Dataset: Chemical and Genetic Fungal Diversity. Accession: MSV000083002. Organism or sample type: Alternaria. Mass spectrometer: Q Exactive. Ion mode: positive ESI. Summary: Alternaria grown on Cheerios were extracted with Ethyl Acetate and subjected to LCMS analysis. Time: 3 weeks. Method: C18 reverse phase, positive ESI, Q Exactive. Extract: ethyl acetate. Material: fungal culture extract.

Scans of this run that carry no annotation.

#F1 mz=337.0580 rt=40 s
# Mass,Height
273.0163,100
204.9904,48
296.0319,35
223.0007,34
291.0262,17
240.9663,12
184.1695,11
272.0790,10
243.0055,9
186.9794,9
314.0199,7
274.0196,7
229.9588,7
226.9508,6
261.0160,6
158.9848,6
168.9693,5
313.0703,5
81.0698,5
290.0883,3
212.9716,3
70.0287,3

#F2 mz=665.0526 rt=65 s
# Mass,Height
343.0220,100
345.0184,93
496.2671,26
495.2626,11
440.2017,10
344.0252,10
359.2476,7
270.8329,7
382.7393,7
209.1849,7
82.9226,6

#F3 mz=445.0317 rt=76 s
# Mass,Height
223.9999,100
297.0309,71
134.0599,64
315.0416,58
296.0232,51
273.0314,36
272.0237,33
222.9912,25
339.0424,24
205.9882,22
242.0094,20
241.0027,17
110.0598,16
314.0343,16
267.9894,14
341.0208,14
194.9610,13
356.0430,7
181.9888,7
298.0336,6
360.0748,6
136.0390,6

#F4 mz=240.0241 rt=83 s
# Mass,Height
198.1122,100
199.1155,19
199.0961,12
153.0908,11
196.0343,8
181.0854,6
157.0492,6
142.0497,5
125.0231,4
139.0387,4
125.0596,4
240.0236,3
180.1013,3
139.0750,3
154.0236,3

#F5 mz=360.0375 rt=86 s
# Mass,Height
360.0374,100
116.1069,9
257.0900,8
216.1223,5
123.1163,3

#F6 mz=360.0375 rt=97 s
# Mass,Height
360.0374,100
116.1068,9
257.0891,7
216.1233,4
123.1168,3

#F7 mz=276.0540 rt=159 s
# Mass,Height
253.0379,100
271.0486,66
151.0724,42
174.0039,35
201.9988,27
195.0987,18
259.0597,14
165.0880,14
231.0649,13
186.0581,13
230.0838,13
257.0806,9
276.0542,9
235.0264,9
211.0271,8
201.0432,8
163.0724,8
209.0482,6
254.0415,6
181.0835,6
213.1091,5
233.0802,5

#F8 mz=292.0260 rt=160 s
# Mass,Height
269.0102,100
130.0649,96
257.0804,45
287.0205,37
292.0265,17
134.0446,15
275.0907,15
131.0684,14
229.0860,10
270.0133,9
168.9942,8
142.9786,5
88.0392,4
250.9993,4
70.9578,3
201.0903,3
160.9894,3
199.0046,3
95.0854,3
288.0226,3
181.0828,3
81.0697,3

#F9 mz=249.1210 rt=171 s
# Mass,Height
208.0941,100
124.0731,45
120.0806,21
107.0102,20
166.0860,14
162.0910,10
125.0208,6
209.0977,5

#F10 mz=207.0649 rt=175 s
# Mass,Height
120.0806,100
166.0859,37
207.0647,30
162.0910,19
84.9595,11
124.0731,10
143.9966,6
107.0102,5
179.1060,4
102.9701,3
188.0339,3
125.9860,2
147.0802,2
164.0645,2

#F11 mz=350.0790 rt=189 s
# Mass,Height
268.0262,100
309.0526,69
286.0367,52
327.0631,20
211.9636,15
350.0790,11
304.0471,10
250.0154,8
269.0303,8
163.0724,8
143.0939,7
202.1071,6
291.0421,6
310.0565,6
289.1180,6
229.9741,5
123.1166,4
250.1539,4
225.9797,4
287.0405,4
216.1225,3
240.0313,3

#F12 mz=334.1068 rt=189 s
# Mass,Height
270.0646,100
288.0755,47
293.0827,16
252.0535,14
120.0557,13
177.0067,12
293.1340,11
311.0924,8
271.0696,7
158.9962,7
289.0831,6
234.0425,5
317.0805,5
183.9923,4
299.0716,3
273.0751,2
123.1150,2
275.0690,2
293.0578,2
121.0629,2
221.0117,2
163.0727,2

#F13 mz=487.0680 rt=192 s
# Mass,Height
315.0644,100
287.0697,32
367.0590,27
333.0750,20
316.0685,16
305.0800,14
339.0642,14
385.0695,12
397.0154,10
387.0308,8
359.0356,7
357.0746,6
270.0641,5
288.0739,5
323.0909,5
433.0370,4
303.0652,4
368.0628,4
371.0359,4
351.0848,3
340.0685,3
343.0378,3

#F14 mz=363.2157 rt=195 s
# Mass,Height
363.2186,100
327.1945,86
345.2056,72
123.0438,60
145.1010,58
187.1478,53
259.1326,49
303.0289,37
258.0641,37
275.1647,35
241.1218,33
205.1585,33
257.1533,32
109.1009,29
133.1011,29
141.0545,29
309.1842,29
119.0853,28
121.1008,26
239.1429,25
95.0489,25
319.1533,24

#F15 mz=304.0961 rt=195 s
# Mass,Height
258.0644,100
276.0749,26
113.0595,24
260.0890,16
240.0535,14
281.0802,9
259.0678,5
222.0423,3
215.0585,2
197.0480,2
210.0370,2

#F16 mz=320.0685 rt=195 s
# Mass,Height
279.0420,100
274.0368,66
256.0262,65
297.0526,21
320.0687,10
163.0724,10
280.0450,8
238.0148,6
302.1574,6
160.0950,6
158.9736,6
225.1090,5
159.0914,5
275.0399,4
257.0288,4
195.0986,4
176.9843,3
120.0574,2
145.0840,2
206.0419,2
144.0805,2

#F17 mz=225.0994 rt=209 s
# Mass,Height
184.0964,100
163.0723,21
225.0991,13
139.0751,12
167.0699,8
125.0595,7
185.0999,5
166.0858,3
164.1065,2
165.0885,2
157.0857,2
183.1014,2

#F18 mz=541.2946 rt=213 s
# Mass,Height
207.0984,100
177.0878,87
195.0985,84
165.0879,74
283.1505,62
239.1245,24
163.0722,24
301.1609,20
151.0723,11
315.1768,10
227.1245,7
253.1400,5
271.1507,5
208.1020,5
269.1349,4
284.1532,4
289.1614,4
196.1019,3
178.0919,3
209.1138,3
241.1405,3
333.1868,2

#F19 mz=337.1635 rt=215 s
# Mass,Height
161.0958,100
179.1063,96
301.1426,81
283.1321,64
337.1607,58
119.0853,54
319.1530,50
87.0439,47
241.1218,47
177.1270,47
255.1375,44
133.1009,35
273.1479,33
213.1269,23
99.0439,22
259.1324,22
237.1274,21
265.1217,21
145.1009,20
115.0387,19
159.1163,14
205.1218,12

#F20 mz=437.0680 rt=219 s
# Mass,Height
299.0695,100
315.0645,93
316.0716,81
287.0697,77
437.0682,67
317.0781,21
300.0730,13
288.0743,12
419.1995,10
289.0851,3
401.1907,2
317.1713,2
404.2123,2

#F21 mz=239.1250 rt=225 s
# Mass,Height
163.0722,100
198.1121,45
177.0879,11
209.1140,6
153.0907,4
164.0766,3
181.0854,3
199.1152,3
55.0301,2
180.1015,2
239.1230,2

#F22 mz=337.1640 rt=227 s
# Mass,Height
337.1608,100
319.1533,61
161.0957,48
301.1430,39
179.1062,32
177.1269,27
175.1115,25
283.1323,23
255.1374,22
229.1219,21
133.1009,19
119.0853,19
203.1061,16
99.0439,16
241.1221,14
273.1480,14
141.0546,11
177.0909,11
87.0439,11
211.1117,10
237.1271,10
240.9664,10

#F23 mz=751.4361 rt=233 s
# Mass,Height
387.2132,100
247.1664,24
388.2167,15
248.1696,2

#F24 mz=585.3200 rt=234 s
# Mass,Height
195.0985,100
165.0880,86
207.0985,30
177.0879,24
283.1508,21
271.1509,7
301.1611,6
289.1613,5
241.1402,4
196.1022,4
253.1401,3
377.2133,3
166.0923,2
269.1351,2

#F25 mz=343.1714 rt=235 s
# Mass,Height
343.1708,100
203.1040,31
163.0363,14
230.0785,3
188.0681,3
204.1074,2
325.1777,2
197.1730,2
86.0962,2
196.0944,2
102.0912,1
176.0683,1
185.1323,1
221.1160,1
177.0712,1
95.0491,1
196.1331,1
81.0698,1
203.1418,1
145.1011,1
181.0490,1
196.1693,1

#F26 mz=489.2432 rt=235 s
# Mass,Height
392.0656,100
448.1280,82
237.1593,39
209.1645,30
336.0033,21
449.1317,17
393.0684,13
345.0158,9
374.0552,5
265.1543,5
444.1978,4
350.0550,4
238.1626,3
278.9822,3
181.1696,3
98.0962,3
334.9956,3
110.0962,3
258.1596,3
337.0057,2
210.1678,2

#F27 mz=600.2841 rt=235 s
# Mass,Height
460.2360,100
600.2834,64
272.0800,51
461.2386,12
290.0907,12
213.1227,7
198.1120,7
442.2245,7
583.0908,7
254.0696,6
273.0828,4
295.0963,4
404.2053,3
263.1329,2
70.0651,2

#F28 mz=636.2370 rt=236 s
# Mass,Height
636.2376,100
457.1438,75
439.1332,18
278.0496,16
458.1463,11
442.0837,8
456.1494,7
180.1015,6
124.0391,5
440.1366,3
472.1306,3
138.0911,3
401.0811,2
362.0701,2
400.0736,2
579.1666,2
415.1332,2
410.0927,2
438.1374,2

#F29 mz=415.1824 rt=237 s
# Mass,Height
163.0237,100
373.1719,39
415.1807,33
331.1620,33
218.0783,12
220.0939,8
330.1539,7
203.0915,5
374.1735,5
162.0158,4
174.0523,4
332.1654,3
234.1096,3
164.0272,3
355.1616,3
236.0891,2

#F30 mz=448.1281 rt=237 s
# Mass,Height
392.0656,100
448.1274,60
336.0034,24
393.0685,12
236.0889,12
345.0159,11
405.1621,10
374.0553,6
350.0551,5
193.0706,5
278.9818,4
334.9951,4
406.1654,3
293.9927,3
180.1016,3
430.2215,3
120.0655,3
280.0497,2
337.0063,2
237.0923,2
431.1256,2
336.0497,2

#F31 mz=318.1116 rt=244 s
# Mass,Height
272.0799,100
290.0903,29
254.0690,13
295.0956,11
273.0832,6
236.0575,4
277.0830,2
229.0736,2

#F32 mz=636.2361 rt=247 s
# Mass,Height
636.2372,100
457.1436,61
439.1326,13
278.0495,10
458.1462,9
442.0840,6
180.1015,5
456.1491,5
124.0391,3
89.0595,3
472.1304,3
440.1347,2
133.0855,2
401.0799,2
471.1227,2
138.0911,2
362.0691,1
419.1742,1
415.1335,1
579.1697,1

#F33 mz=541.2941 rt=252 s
# Mass,Height
207.0985,100
177.0880,89
283.1508,65
195.0986,20
301.1611,20
165.0880,14
253.1402,5
269.1351,5
315.1768,5
227.1247,4
208.1017,4
284.1534,4
178.0921,3

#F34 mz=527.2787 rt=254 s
# Mass,Height
527.2775,100
481.1574,3
509.2667,2
480.1548,2
463.1464,1
424.0916,1
462.1460,1
195.0981,1
401.1913,1
425.0957,1
406.0816,1
207.0990,1
407.0805,1

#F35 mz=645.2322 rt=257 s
# Mass,Height
448.1279,100
392.0654,93
336.0030,15
449.1309,12
393.0682,10
345.0156,6
374.0548,5
350.0550,3
334.9950,2
419.0893,2

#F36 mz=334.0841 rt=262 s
# Mass,Height
293.0576,100
288.0522,69
270.0418,63
334.0824,34
311.0681,25
163.0723,23
180.1015,13
134.0962,12
225.1089,10
289.0519,9
294.0606,9
158.9736,8
252.0303,8
305.0796,6
176.9841,5
271.0449,4
301.0852,4
215.1428,3
86.0962,3
290.0528,3
239.1248,3
195.0987,3

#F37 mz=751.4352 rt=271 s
# Mass,Height
387.2131,100
247.1663,33
388.2165,13
248.1695,3

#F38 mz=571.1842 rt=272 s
# Mass,Height
391.0703,100
571.1844,73
307.0130,56
431.1379,50
374.0799,39
356.0696,33
335.0078,32
392.0759,20
363.0755,14
207.0984,14
310.0642,11
177.0879,11
432.0955,10
409.0811,9
375.0837,8
432.1436,8
283.1508,6
195.0986,6
413.1269,6
387.1480,5
334.0734,5
553.1738,5

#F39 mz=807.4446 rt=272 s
# Mass,Height
387.2130,100
443.2214,93
247.1662,35
388.2164,15
444.2244,11
381.1845,9
413.2108,6
248.1700,3
383.1997,3
207.0983,2

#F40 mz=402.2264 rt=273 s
# Mass,Height
188.0550,100
356.2216,51
384.2173,51
152.0339,48
247.1665,47
210.1122,45
159.1165,43
215.1790,43
170.0445,42
84.0442,31
366.2053,30
102.0549,30
187.1478,28
213.1632,26
145.1009,23
166.0860,23
147.1165,22
199.1477,21
105.0696,20
322.1793,20
385.1960,17
340.1900,17

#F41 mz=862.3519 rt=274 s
# Mass,Height
448.1277,100
392.0652,87
449.1306,15
336.0030,11
393.0679,10
345.0156,5
374.0550,3
665.2476,3
622.1938,2

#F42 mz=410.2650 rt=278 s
# Mass,Height
251.1749,100
265.1906,36
410.2651,35
206.1536,22
279.1698,17
252.1781,10
369.1982,7
220.1690,6
340.1901,6
293.1855,6
162.0546,4
159.1164,4
391.2607,3
266.1946,3
280.1706,3
313.2156,3
109.0646,3
145.1009,3
95.0853,3
392.2634,3
123.0800,3
382.2011,3

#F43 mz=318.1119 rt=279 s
# Mass,Height
272.0801,100
290.0906,30
295.0959,25
254.0691,12
277.0849,6
273.0836,6
236.0572,4
278.0501,4
318.1126,4
147.0913,4
161.0958,3
229.0741,3
313.1063,3
163.1113,2
181.0491,2
296.0986,2

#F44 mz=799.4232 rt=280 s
# Mass,Height
439.2302,100
440.2336,16
437.2149,13
438.2180,12
454.2188,10
385.1983,4
383.1819,3
403.2091,3
369.2017,2
392.0648,2
448.1282,2

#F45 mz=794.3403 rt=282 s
# Mass,Height
597.2367,100
392.0669,81
448.1279,54
391.0701,42
258.0696,38
230.0748,29
598.2402,22
370.1214,21
307.0128,21
335.0076,13
228.0590,10
393.0694,10
336.0039,10
400.1314,9
449.1309,8
439.1784,7
457.1892,7
372.1372,6
363.0747,6
432.0958,5
579.2266,5
260.0852,5

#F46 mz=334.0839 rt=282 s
# Mass,Height
293.0577,100
288.0523,66
270.0418,63
334.0843,27
311.0682,24
294.0607,10
158.9736,8
252.0304,7
289.0552,6
163.1114,5
271.0446,5
257.0804,5
123.0439,4
181.1219,4
176.9842,4
317.1743,4
293.9926,3
285.1482,3
95.0491,3
121.1008,3
161.0958,3
267.1376,3

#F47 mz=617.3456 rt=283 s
# Mass,Height
207.0985,100
195.0986,96
177.0879,89
165.0880,69
283.1507,57
420.1780,56
419.1748,31
301.1612,15
253.1402,12
163.0724,12
239.1243,11
271.1508,10
289.1613,7
377.2130,6
284.1532,6
378.0498,6
434.1122,6
421.1803,6
269.1360,5
208.1015,5
315.1754,4
241.1398,4

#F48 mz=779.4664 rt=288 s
# Mass,Height
401.2288,100
247.1664,34
402.2323,14
248.1699,3

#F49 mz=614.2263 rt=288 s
# Mass,Height
392.0655,100
448.1281,89
336.0033,17
449.1308,12
393.0685,11
345.0159,8
460.2357,5
374.0550,4
391.0600,4
350.0547,3
334.9948,3
278.9820,2

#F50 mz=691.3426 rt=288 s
# Mass,Height
357.1663,100
177.0519,16
203.1039,15
358.1696,11

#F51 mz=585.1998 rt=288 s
# Mass,Height
585.2005,100
388.0962,66
431.1380,63
419.1750,49
356.0696,46
195.0986,36
406.0940,35
207.0985,34
177.0880,32
165.0881,31
283.1507,19
310.0642,17
376.0945,17
163.0724,13
413.1268,10
432.1417,10
328.0751,10
390.0634,9
389.1002,9
372.1241,7
338.0598,7
239.1246,7

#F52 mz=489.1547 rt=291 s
# Mass,Height
392.0651,100
448.1276,80
336.0030,20
449.1307,12
393.0680,12
345.0156,10
374.0548,6
350.0546,4
278.9815,3
334.9948,3
391.0569,3

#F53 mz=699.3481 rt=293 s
# Mass,Height
607.3019,100
337.1585,92
261.1065,44
575.2757,42
293.1326,34
369.1844,24
639.3275,23
651.3271,18
608.3045,16
325.1584,15
576.2782,7
338.1612,7
207.0984,6
177.0876,5
413.2101,5
163.0723,4
640.3328,3
392.0652,3
652.3295,3
637.3123,3
448.1293,3
305.1323,3

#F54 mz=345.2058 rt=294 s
# Mass,Height
345.2015,100
327.1948,75
147.1165,69
145.1009,64
123.0438,51
187.1478,48
159.1164,39
141.0544,37
95.0489,37
309.1843,36
287.1635,33
121.1009,27
105.0697,23
223.9999,23
107.0853,22
205.1584,21
109.1010,20
81.0697,20
201.1633,18
97.0647,18
95.0853,17
119.0853,17

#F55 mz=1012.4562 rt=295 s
# Mass,Height
635.2881,100
653.2985,92
458.1614,60
392.0653,51
448.1278,41
388.0829,36
389.0903,31
438.1838,27
636.2916,22
654.3021,21
605.2784,18
426.1841,14
607.2943,13
413.0756,13
402.0981,12
694.3251,11
526.2240,11
408.1736,10
459.1656,9
587.2661,8
358.1215,8
336.0027,8

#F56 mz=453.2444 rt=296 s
# Mass,Height
453.2469,100
410.1928,27
100.1119,8
212.1280,4
417.2253,4
184.1328,3
320.1568,3
70.0643,2
435.2488,2
396.1783,2
425.2531,2
295.1655,1
81.0689,1
226.0317,1
111.0802,1
107.0853,1
109.1010,1
352.1512,1
109.0645,1
95.0853,1
177.0886,1
97.0646,1

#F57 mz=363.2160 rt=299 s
# Mass,Height
123.0438,100
363.2135,82
187.1478,72
285.1482,62
345.2045,58
145.1009,53
327.1946,49
147.1166,48
303.1586,47
267.1356,43
257.1533,41
161.0957,38
121.1010,37
163.1115,37
201.1636,37
225.1269,33
119.0854,33
243.1374,32
159.1164,32
109.1010,30
107.0854,28
239.1428,28

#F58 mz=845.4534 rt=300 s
# Mass,Height
438.2238,100
439.2270,15
394.1976,12
392.0653,10
448.1278,9
429.2237,5
210.0368,3
430.2254,2

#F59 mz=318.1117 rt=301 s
# Mass,Height
272.0800,100
290.0903,29
295.0958,26
254.0692,11
273.0835,6
277.0850,5
318.1126,4
313.1061,4
236.0575,3
229.0738,3
278.0502,3
149.1325,2

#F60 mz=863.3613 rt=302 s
# Mass,Height
448.1281,100
392.0653,93
622.2311,20
666.2577,19
449.1315,16
604.2215,16
469.1533,13
393.0683,12
336.0030,12
576.2266,11
425.1267,7
623.2347,6
667.2613,5
394.0430,5
345.0157,4
534.1886,4
374.0550,4
332.0809,4
605.2261,4
561.2097,4
549.2279,3
577.2289,3

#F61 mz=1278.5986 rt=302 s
# Mass,Height
448.1281,100
392.0652,79
666.2577,46
622.2311,36
604.2214,18
469.1530,15
576.2266,15
449.1323,12
667.2604,10
393.0675,8
623.2349,8
336.0028,7
425.1271,6
561.2117,6
394.0439,5
534.1891,5
863.3605,4
549.2275,4
332.0804,4
589.1974,3
577.2296,3
605.2259,3

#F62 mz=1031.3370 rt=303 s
# Mass,Height
547.1335,100
420.0700,48
360.0491,24
548.1368,9
300.0281,9
293.0072,8
208.0024,8
232.9862,6
333.0384,5
318.0385,4
378.0597,4
460.1012,4
273.0167,3
393.0592,3
342.0385,3
421.0735,3
250.0129,3
190.9759,3
282.0177,3

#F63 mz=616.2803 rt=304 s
# Mass,Height
419.1746,100
207.0985,12
420.1775,11
177.0879,11
283.1508,6
163.0723,3
362.1028,3
363.1118,3
301.1608,2
239.1247,2
